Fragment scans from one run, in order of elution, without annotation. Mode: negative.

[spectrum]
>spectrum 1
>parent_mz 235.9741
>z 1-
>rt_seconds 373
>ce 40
59.0140[1.000], 191.9846[0.073]
208.9512[0.027], 235.9744[0.050]

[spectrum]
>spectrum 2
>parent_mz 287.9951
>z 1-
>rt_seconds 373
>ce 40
55.9744[0.083], 59.0140[1.000]
100.9397[0.084], 178.8055[0.086]
256.2849[0.086]

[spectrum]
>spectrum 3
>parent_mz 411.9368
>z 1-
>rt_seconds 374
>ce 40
56.0262[0.160], 56.9938[0.143]
59.0140[1.000], 72.0447[0.138]
99.9258[0.275], 100.8559[0.148]
191.9846[0.250], 210.0596[0.137]
235.9743[0.586], 302.2926[0.294]

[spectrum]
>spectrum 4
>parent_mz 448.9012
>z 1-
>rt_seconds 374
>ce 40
53.4545[0.699], 61.1409[0.752]
66.2500[0.646], 171.4400[0.767]
323.3157[1.000], 334.5464[0.772]

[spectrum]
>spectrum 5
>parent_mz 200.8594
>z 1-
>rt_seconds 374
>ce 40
59.0141[0.398], 99.9262[1.000]
100.9263[0.038], 157.0362[0.027]
158.8941[0.026], 200.8598[0.701]

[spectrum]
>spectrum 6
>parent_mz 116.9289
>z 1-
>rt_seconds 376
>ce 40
99.9261[0.349], 100.9263[0.045]
116.9289[1.000]

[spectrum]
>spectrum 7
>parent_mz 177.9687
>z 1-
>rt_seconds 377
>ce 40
59.0140[1.000], 90.9240[0.042]
91.9215[0.027], 91.9316[0.026]
151.9531[0.025], 177.9688[0.027]

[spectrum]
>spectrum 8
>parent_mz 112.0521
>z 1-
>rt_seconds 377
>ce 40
51.2630[0.023], 60.6433[0.029]
67.9753[0.029], 112.0520[1.000]

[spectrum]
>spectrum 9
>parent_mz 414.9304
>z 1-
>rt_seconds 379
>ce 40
50.9747[0.750], 59.0139[1.000]
69.9849[0.582], 139.0229[0.704]
211.0124[0.830]

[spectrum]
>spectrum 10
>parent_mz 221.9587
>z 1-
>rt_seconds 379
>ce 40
59.0141[1.000], 61.7604[0.127]
92.7969[0.114], 116.5484[0.124]
132.0844[0.137], 137.4010[0.122]
158.2169[0.132], 167.7494[0.146]
177.9694[0.784]

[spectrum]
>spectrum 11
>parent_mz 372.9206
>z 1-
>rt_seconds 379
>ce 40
59.0141[1.000], 98.5299[0.197]
100.3619[0.215], 236.9721[0.290]
275.1410[0.225]

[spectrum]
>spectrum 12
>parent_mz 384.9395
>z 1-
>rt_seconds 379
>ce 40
56.0766[0.287], 59.0140[1.000]
130.8979[0.306], 267.8936[0.294]
302.3036[0.599]

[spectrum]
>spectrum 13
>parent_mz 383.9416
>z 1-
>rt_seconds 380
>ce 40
50.9910[0.180], 59.0139[1.000]
105.9193[0.196], 134.0085[0.206]
207.9795[0.290], 235.9736[0.270]
256.2591[0.192]

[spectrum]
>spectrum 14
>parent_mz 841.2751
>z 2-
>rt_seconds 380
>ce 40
118.3843[0.915], 178.1763[0.805]
202.9624[0.764], 402.3820[0.912]
689.3279[0.897], 857.5732[0.904]
1122.2170[1.000], 1170.7926[0.963]

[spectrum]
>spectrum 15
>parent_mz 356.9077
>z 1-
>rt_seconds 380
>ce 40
56.2958[0.521], 74.1331[0.591]
160.6049[0.529], 192.0599[0.579]
233.9375[0.578], 302.2889[1.000]

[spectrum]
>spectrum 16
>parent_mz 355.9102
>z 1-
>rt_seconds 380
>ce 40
57.9267[0.732], 59.0141[1.000]
60.0874[0.892], 187.1506[0.912]

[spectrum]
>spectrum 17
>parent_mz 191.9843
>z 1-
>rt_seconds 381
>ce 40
59.0140[1.000], 99.9261[0.021]
107.9269[0.060]

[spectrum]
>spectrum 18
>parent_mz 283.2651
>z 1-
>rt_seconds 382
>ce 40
70.8154[0.011], 283.2651[1.000]

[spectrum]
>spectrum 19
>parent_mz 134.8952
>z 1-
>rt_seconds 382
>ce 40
99.9262[0.051], 134.8951[1.000]

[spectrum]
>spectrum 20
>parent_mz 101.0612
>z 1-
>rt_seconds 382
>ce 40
99.9262[1.000], 100.9263[0.306]
100.9340[0.315], 101.0611[0.569]

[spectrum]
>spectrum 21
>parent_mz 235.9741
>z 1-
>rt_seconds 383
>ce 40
59.0140[1.000], 191.9846[0.077]
208.9512[0.027], 235.9739[0.050]

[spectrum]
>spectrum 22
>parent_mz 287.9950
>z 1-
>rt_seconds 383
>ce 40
56.7575[0.104], 59.0140[1.000]
75.8521[0.081], 110.4882[0.111]
115.8167[0.113], 154.9089[0.117]

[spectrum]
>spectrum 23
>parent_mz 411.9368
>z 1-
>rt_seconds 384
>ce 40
59.0140[1.000], 64.0546[0.144]
77.0202[0.152], 192.2480[0.151]
235.9740[0.525], 297.0633[0.142]
302.2871[0.214], 407.4133[0.150]

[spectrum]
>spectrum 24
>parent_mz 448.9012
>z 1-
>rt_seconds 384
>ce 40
58.9294[0.958], 79.9391[0.934]
284.3271[1.000]

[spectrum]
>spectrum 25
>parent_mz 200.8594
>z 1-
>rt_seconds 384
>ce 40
59.0141[0.369], 99.9262[1.000]
100.9262[0.029], 200.8597[0.685]

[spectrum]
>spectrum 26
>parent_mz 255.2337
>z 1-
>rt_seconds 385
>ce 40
63.8081[0.012], 255.2338[1.000]

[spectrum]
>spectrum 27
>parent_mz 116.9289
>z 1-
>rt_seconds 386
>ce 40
99.9261[0.354], 100.9263[0.045]
116.9289[1.000]

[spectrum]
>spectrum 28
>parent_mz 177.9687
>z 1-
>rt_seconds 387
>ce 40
59.0141[1.000], 90.9241[0.046]
91.9317[0.026], 151.9531[0.032]

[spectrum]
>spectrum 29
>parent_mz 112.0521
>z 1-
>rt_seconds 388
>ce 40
52.8866[0.029], 55.1374[0.028]
56.4840[0.025], 82.5645[0.027]
89.1936[0.034], 112.0519[1.000]

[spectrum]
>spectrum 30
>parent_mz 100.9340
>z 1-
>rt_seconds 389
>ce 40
99.9262[1.000], 100.9262[0.231]
100.9340[0.266], 101.0611[0.474]

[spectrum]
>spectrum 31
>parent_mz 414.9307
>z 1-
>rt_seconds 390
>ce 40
59.0142[1.000], 100.0099[0.732]
290.1041[0.839], 363.0605[0.857]

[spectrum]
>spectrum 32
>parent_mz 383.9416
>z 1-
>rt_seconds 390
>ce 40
59.0139[1.000], 235.9734[0.389]
302.2952[0.390], 340.6886[0.242]

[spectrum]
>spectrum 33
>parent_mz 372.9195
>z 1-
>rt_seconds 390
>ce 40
59.0140[1.000], 71.0202[0.272]
91.9514[0.236], 101.9205[0.271]
236.9719[0.256]

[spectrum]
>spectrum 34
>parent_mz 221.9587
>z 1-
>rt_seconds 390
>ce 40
51.1082[0.112], 59.0141[1.000]
64.5601[0.100], 139.9054[0.107]
154.3334[0.117], 177.9688[0.357]

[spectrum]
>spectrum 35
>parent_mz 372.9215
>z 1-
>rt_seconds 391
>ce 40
59.0141[1.000], 75.8996[0.195]
84.9818[0.208], 193.1770[0.217]
236.9731[0.330], 272.9750[0.250]

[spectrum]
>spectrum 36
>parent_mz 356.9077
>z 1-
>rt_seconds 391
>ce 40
101.1351[0.763], 124.8393[0.638]
302.3024[1.000], 334.7687[0.707]

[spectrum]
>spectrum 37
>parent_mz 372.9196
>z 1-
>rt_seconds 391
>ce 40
59.0140[1.000], 69.9636[0.213]
71.0237[0.258], 71.0308[0.256]
96.0799[0.284], 101.0681[0.242]
115.9204[0.264], 201.7818[0.269]
245.7453[0.247], 315.3391[0.255]

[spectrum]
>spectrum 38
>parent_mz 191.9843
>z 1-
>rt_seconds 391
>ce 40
59.0140[1.000], 90.9238[0.025]
107.9264[0.051], 149.9369[0.024]

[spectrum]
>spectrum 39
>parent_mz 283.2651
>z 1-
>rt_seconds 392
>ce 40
283.1906[0.005], 283.2650[1.000]
283.3409[0.009]

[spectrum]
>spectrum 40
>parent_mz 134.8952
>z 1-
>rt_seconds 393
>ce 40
99.9261[0.048], 134.8951[1.000]

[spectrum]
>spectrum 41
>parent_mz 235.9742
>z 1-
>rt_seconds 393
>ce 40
59.0140[1.000], 191.9846[0.080]
208.9510[0.025], 235.9743[0.054]

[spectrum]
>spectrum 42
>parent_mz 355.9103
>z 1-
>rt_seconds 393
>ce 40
59.0138[1.000], 59.4740[0.998]
238.1629[0.974]

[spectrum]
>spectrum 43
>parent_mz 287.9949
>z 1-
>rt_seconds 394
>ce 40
51.1839[0.110], 59.0141[1.000]
114.1784[0.111], 128.1456[0.129]
270.8342[0.134]

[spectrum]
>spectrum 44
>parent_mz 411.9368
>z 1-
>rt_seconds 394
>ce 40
59.0140[1.000], 99.9257[0.182]
145.0830[0.225], 235.9741[0.636]
245.0230[0.160], 248.0670[0.198]

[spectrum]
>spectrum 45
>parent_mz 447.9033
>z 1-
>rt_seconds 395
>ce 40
74.9424[1.000], 103.9690[0.795]
233.0493[0.864], 240.2924[0.990]
262.7497[0.968], 344.2201[0.932]
346.8339[0.981]

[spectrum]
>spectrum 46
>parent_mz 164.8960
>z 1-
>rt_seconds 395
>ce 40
83.3663[0.088], 103.4711[0.074]
114.1733[0.096], 116.3340[0.072]
118.9246[0.099], 137.7626[0.076]
147.9796[0.078], 164.8961[1.000]

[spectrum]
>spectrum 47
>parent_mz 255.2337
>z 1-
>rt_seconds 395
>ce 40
55.9388[0.006], 224.1155[0.005]
255.2337[1.000]

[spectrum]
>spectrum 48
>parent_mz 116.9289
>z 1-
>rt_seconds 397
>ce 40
99.9262[0.349], 100.9263[0.049]
116.9290[1.000]

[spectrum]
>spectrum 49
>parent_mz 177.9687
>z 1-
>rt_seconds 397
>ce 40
59.0140[1.000], 90.9238[0.054]
91.9316[0.035], 151.9536[0.022]
177.9681[0.028]

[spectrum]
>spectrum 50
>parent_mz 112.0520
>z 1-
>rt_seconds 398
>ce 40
85.0679[0.026], 88.0219[0.027]
90.9657[0.029], 112.0520[1.000]

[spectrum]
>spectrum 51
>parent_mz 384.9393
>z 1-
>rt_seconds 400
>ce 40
59.0140[1.000], 83.9519[0.220]
87.1201[0.209], 113.0335[0.303]
127.9487[0.257], 129.9105[0.283]
207.9812[0.356], 313.9668[0.223]

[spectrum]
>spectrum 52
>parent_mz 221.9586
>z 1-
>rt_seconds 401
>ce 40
59.0140[1.000], 80.9657[0.145]
100.9160[0.143], 177.9684[0.610]

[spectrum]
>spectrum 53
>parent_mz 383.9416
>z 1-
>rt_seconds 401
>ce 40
56.0847[0.226], 59.0141[1.000]
69.9604[0.219], 84.0602[0.227]
207.9787[0.254], 226.1323[0.244]
235.9748[0.540]

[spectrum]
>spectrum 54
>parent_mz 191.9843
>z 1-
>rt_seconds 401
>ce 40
59.0140[1.000], 90.9234[0.024]
107.9266[0.050]

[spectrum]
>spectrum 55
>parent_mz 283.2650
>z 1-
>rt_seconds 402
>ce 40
283.2650[1.000], 283.3411[0.009]

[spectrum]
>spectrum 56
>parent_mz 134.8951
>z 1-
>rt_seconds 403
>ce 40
99.9263[0.052], 134.8951[1.000]

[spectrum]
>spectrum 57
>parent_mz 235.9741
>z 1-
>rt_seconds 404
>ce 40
59.0140[1.000], 191.9845[0.077]
208.9508[0.025], 235.9743[0.048]

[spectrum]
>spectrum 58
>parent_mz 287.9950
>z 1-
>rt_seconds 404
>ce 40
59.0141[1.000], 72.1749[0.119]
87.4528[0.121], 95.4422[0.115]
135.4659[0.124], 150.7556[0.120]

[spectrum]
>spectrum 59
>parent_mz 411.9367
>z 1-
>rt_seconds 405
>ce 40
59.0141[1.000], 101.1395[0.205]
108.0061[0.188], 182.0953[0.212]
210.0527[0.251], 235.9735[0.821]
312.2451[0.243]

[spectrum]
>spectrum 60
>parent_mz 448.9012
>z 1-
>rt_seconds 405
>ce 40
207.1579[0.796], 207.8100[0.797]
270.3129[1.000], 293.8347[0.826]
294.2560[0.897], 336.7531[0.862]

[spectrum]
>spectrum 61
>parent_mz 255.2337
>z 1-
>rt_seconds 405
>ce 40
63.8117[0.011], 255.2336[1.000]

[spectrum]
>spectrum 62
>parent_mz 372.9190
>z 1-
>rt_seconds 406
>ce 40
59.0139[1.000], 163.9964[0.304]
361.7560[0.292]

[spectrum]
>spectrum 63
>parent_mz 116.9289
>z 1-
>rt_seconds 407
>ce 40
99.9261[0.338], 100.9262[0.054]
116.9289[1.000]

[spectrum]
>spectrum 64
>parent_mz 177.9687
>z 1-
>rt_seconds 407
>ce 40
59.0141[1.000], 90.9238[0.047]
91.9215[0.023], 91.9314[0.027]
150.9346[0.025], 151.9529[0.036]

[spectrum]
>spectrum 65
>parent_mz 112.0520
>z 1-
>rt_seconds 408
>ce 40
50.2294[0.027], 51.0442[0.033]
53.5773[0.024], 59.9571[0.026]
112.0520[1.000]

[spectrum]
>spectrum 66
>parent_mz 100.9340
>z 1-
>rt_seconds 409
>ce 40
57.0346[0.055], 100.9339[1.000]

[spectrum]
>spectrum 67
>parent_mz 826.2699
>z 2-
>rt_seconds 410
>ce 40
138.9258[0.889], 239.5882[0.861]
258.4958[0.926], 280.9853[1.000]
338.7917[0.841], 545.1601[0.930]
615.9762[0.917]

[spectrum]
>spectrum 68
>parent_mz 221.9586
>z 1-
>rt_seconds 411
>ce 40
54.9269[0.133], 59.0140[1.000]
149.1252[0.201], 177.9685[0.598]

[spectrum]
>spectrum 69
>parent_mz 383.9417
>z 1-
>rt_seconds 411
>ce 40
57.0598[0.227], 59.0140[1.000]
71.0416[0.231], 105.8925[0.238]
235.9743[0.533], 283.2284[0.257]

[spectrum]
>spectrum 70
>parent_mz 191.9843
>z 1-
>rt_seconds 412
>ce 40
59.0141[1.000], 90.9237[0.031]
107.9267[0.058]

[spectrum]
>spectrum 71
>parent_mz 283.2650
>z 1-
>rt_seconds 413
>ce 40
70.8156[0.011], 283.2650[1.000]

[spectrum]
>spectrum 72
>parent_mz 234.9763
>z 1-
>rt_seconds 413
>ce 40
59.0140[1.000], 148.9395[0.037]
191.9844[0.027], 207.9530[0.044]
234.9763[0.035]

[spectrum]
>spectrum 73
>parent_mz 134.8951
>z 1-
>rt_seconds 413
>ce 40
99.9261[0.042], 117.9197[0.010]
134.8950[1.000]

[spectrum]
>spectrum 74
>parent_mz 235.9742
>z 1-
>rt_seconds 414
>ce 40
59.0140[1.000], 191.9846[0.084]
208.9511[0.027], 235.9741[0.051]

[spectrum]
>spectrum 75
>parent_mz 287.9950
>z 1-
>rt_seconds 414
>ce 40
58.9186[0.144], 59.0141[1.000]
181.1048[0.159], 269.7187[0.144]

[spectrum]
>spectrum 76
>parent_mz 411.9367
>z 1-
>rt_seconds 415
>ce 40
59.0140[1.000], 75.0485[0.290]
145.8128[0.281], 231.7596[0.322]
234.9755[0.292], 235.9741[0.807]

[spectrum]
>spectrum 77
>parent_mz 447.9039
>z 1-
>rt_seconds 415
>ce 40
57.0210[0.907], 73.0733[0.821]
101.1432[0.971], 114.1763[1.000]
124.5511[0.963], 201.2872[0.865]
241.5649[0.865], 302.2845[0.934]

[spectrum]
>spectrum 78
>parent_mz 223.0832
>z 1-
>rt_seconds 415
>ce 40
59.0140[1.000], 62.8988[0.671]
77.1807[0.777], 147.7690[0.788]
180.2391[0.702]

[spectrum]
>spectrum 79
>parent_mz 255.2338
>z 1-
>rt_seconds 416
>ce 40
63.8078[0.012], 255.2338[1.000]

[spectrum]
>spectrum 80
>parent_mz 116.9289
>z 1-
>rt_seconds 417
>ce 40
99.9262[0.346], 100.9263[0.062]
116.9290[1.000]

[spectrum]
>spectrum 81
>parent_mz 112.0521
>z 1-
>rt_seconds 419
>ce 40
75.1302[0.024], 81.5874[0.024]
89.3190[0.026], 92.2885[0.029]
100.5758[0.026], 107.3533[0.025]
112.0520[1.000]

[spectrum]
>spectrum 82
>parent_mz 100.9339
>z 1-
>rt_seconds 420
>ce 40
99.9261[1.000], 100.9262[0.214]
100.9339[0.286], 101.0611[0.448]

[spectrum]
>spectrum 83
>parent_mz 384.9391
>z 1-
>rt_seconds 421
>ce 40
59.0140[1.000], 73.0532[0.168]
82.8804[0.175], 178.7821[0.190]
191.0522[0.176], 207.9796[0.205]
302.2962[0.340]

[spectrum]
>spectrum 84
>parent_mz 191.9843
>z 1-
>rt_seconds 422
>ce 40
59.0140[1.000], 90.9241[0.027]
107.9268[0.065], 149.9369[0.022]

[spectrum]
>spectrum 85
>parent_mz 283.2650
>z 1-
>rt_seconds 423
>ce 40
70.8155[0.011], 283.2650[1.000]

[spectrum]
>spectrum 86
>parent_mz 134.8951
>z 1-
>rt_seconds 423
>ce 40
88.9709[0.010], 99.9263[0.054]
111.8562[0.009], 134.8951[1.000]

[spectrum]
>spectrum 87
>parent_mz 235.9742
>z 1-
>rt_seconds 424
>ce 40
59.0140[1.000], 191.9846[0.073]
208.9509[0.031], 235.9742[0.042]

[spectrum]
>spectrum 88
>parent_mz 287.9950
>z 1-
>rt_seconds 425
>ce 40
59.0111[0.170], 59.0140[1.000]
101.1381[0.162], 150.1017[0.169]

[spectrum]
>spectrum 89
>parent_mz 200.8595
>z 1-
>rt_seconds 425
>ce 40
59.0141[0.240], 99.9262[1.000]
100.9262[0.036], 200.8598[0.699]

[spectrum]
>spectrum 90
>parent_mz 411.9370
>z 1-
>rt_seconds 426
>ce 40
59.0141[1.000], 198.1176[0.223]
234.9753[0.365], 235.1722[0.231]
235.9744[0.677], 255.0773[0.259]

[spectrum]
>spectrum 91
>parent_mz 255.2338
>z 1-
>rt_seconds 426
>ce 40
57.8953[0.005], 255.2338[1.000]

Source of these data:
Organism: Mus musculus
Instrument: Thermo Q Exactive HF hybrid Orbitrap
Preparation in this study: Cortex ground in liquid nitrogen, extracted with 80% methanol, diluted to 53% methanol, centrifuged. Reversed-phase UHPLC (Hypersil GOLD aQ) on Q Exactive HF, positive and negative modes; Compound Discoverer 3.1.
Study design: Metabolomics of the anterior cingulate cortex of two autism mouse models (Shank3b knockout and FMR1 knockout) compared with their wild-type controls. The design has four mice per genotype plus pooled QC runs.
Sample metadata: genotype: wild type; strain: C57 (wild-type control for Shank3b); material: anterior cingulate cortex; sample source: Anterior Cingulate Cortex
Data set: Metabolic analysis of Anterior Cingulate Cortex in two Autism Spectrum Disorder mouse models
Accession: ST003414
